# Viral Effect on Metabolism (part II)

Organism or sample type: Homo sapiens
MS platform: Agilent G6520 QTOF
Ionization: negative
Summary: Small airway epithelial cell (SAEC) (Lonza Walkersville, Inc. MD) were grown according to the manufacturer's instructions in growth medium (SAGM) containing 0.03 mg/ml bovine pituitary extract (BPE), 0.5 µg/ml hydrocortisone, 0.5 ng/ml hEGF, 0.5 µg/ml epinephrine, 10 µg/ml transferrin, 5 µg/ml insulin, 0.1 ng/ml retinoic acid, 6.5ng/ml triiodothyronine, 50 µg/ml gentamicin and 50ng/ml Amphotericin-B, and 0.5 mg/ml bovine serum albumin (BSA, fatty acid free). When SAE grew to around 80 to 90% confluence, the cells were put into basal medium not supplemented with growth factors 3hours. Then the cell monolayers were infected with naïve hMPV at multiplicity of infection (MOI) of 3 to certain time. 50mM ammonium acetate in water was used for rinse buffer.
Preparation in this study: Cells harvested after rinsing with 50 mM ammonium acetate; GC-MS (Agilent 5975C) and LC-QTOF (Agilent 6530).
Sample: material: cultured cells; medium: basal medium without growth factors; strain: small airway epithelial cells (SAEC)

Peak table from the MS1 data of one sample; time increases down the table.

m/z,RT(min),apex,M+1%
375.178,20.84,1.4e3,-
116.999,20.84,1.3e3,-
475.299,20.86,1.7e3,-
609.352,20.87,1.7e3,-
254.022,20.87,1.3e3,-
463.292,20.89,1.8e3,-
365.234,20.89,1.8e3,-
195.035,20.92,1.3e3,-
473.279,20.96,2.8e3,-
330.994,20.96,1.7e3,-
487.280,20.96,1.5e3,-
418.250,20.96,1.4e3,-
1177.232,20.97,1.6e3,-
968.001,20.97,1.4e3,-
1041.041,20.97,1.4e3,-
957.969,20.97,1.3e3,-
196.995,20.99,2.7e3,-
365.227,21.02,1.9e3,-
345.011,21.02,1.3e3,-
461.287,21.04,2.0e3,-
330.999,21.04,1.6e3,-
608.380,21.04,1.4e3,-
186.974,21.06,2.5e3,-
287.225,21.06,1.3e3,-
624.404,21.06,1.2e3,-
419.270,21.07,1.4e3,-
474.280,21.07,1.2e3,-
271.081,21.09,1.8e3,-
477.331,21.09,1.4e3,-
489.277,21.11,2.0e3,-
255.023,21.11,1.4e3,-
435.286,21.12,3.3e3,-
284.266,21.12,1.6e3,-
487.279,21.12,1.4e3,-
565.323,21.12,1.3e3,-
330.995,21.14,1.5e3,35
114.926,21.14,1.4e3,-
248.972,21.16,1.8e3,-
409.278,21.16,1.5e3,-
198.953,21.16,1.3e3,-
583.345,21.19,1.5e3,-
487.284,21.19,1.3e3,-
339.030,21.22,1.5e3,-
391.246,21.22,1.3e3,-
270.883,21.31,1.2e3,-
499.269,21.36,1.2e3,-
475.301,21.39,1.7e3,-
254.021,21.39,1.2e3,-
339.026,21.42,1.2e3,-
307.015,21.42,1.2e3,-
375.177,21.44,1.3e3,-
463.994,21.46,1.6e3,-
565.943,21.46,1.3e3,-
581.928,21.47,1.6e3,-
198.956,21.47,1.5e3,-
544.963,21.47,1.5e3,52
559.936,21.49,3.0e3,22
263.038,21.49,1.6e3,-
477.331,21.51,1.3e3,-
274.882,21.52,1.2e3,-
214.913,21.56,1.7e3,-
132.998,21.62,1.7e3,-
271.082,21.64,1.4e3,-
489.282,21.66,1.5e3,-
116.999,21.67,1.2e3,-
270.881,21.69,1.5e3,-
461.286,21.71,1.9e3,-
375.181,21.74,1.4e3,-
418.251,21.76,1.4e3,-
263.038,21.77,1.8e3,-
291.101,21.79,1.2e3,-
286.047,21.81,1.5e3,-
176.979,21.81,1.3e3,-
254.906,21.82,1.4e3,-
440.870,21.84,1.4e3,-
365.229,21.86,1.6e3,-
293.891,21.86,1.4e3,-
254.022,21.87,1.8e3,-
325.020,21.91,2.1e3,-
345.015,21.91,1.3e3,-
287.220,21.91,1.2e3,-
198.957,21.96,1.3e3,-
253.070,21.97,3.3e3,-
255.022,21.97,1.3e3,-
450.312,21.99,1.6e3,-
232.178,22.01,1.6e3,-
270.881,22.06,1.7e3,-
209.069,22.09,2.6e3,-
409.281,22.09,1.3e3,-
132.936,22.11,2.9e3,-
254.020,22.12,1.3e3,-
196.904,22.12,1.2e3,-
365.233,22.14,1.5e3,-
330.997,22.16,2.0e3,-
391.245,22.16,1.4e3,-
345.013,22.17,1.7e3,-
475.297,22.17,1.5e3,-
565.323,22.17,1.2e3,-
249.026,22.19,3.3e3,-
358.879,22.21,1.6e3,-
